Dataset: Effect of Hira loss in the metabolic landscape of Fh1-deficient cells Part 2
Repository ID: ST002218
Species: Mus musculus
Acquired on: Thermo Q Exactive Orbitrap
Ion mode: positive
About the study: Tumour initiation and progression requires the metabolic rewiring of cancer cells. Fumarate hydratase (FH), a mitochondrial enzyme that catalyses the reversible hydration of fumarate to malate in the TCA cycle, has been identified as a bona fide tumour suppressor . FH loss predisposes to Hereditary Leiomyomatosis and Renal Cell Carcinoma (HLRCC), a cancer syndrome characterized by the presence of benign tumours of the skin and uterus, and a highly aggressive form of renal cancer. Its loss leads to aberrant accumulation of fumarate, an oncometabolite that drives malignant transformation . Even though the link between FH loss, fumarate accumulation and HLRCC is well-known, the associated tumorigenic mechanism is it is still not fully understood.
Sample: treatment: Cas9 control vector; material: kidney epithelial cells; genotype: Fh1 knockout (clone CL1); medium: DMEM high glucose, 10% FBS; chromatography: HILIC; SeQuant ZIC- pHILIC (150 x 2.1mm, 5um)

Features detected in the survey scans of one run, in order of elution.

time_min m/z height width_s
4.24 126.091 1.7e5 23
4.24 261.144 1.6e5 20
4.26 132.109 1.1e6 16
4.26 132.091 5.2e5 8
4.26 206.127 3.2e5 19
4.26 184.061 3.1e5 23
4.26 257.053 2.7e5 16
4.26 87.093 2.0e5 15
4.28 119.090 9.9e5 8
4.28 132.110 9.7e5 13
4.28 133.107 6.5e5 10
4.28 385.101 3.6e5 21
4.28 303.056 2.6e5 23
4.28 202.071 2.3e5 20
4.28 332.121 1.3e5 9
4.30 98.984 5.4e5 20
4.30 319.140 3.6e5 21
4.30 216.066 2.4e5 21
4.30 132.081 2.0e5 20
4.30 325.038 1.6e5 9
4.30 131.978 1.5e5 13
4.30 132.075 1.2e5 23
4.32 174.014 4.3e5 24
4.32 84.044 3.2e5 15
4.32 135.109 1.4e5 18
4.32 421.200 1.4e5 20
4.32 158.118 1.2e5 14
4.34 433.283 1.3e5 39
4.37 136.076 8.9e5 116
4.37 209.092 7.9e5 15
4.37 347.170 2.4e5 16
4.39 171.076 7.3e5 20
4.39 192.065 1.8e5 9
4.39 371.217 1.4e5 24
4.39 305.159 1.2e5 5
4.41 150.058 1.1e6 9
4.41 217.118 6.3e5 31
4.41 186.124 1.6e5 20
4.41 526.431 1.5e5 26
4.43 116.071 5.6e5 15
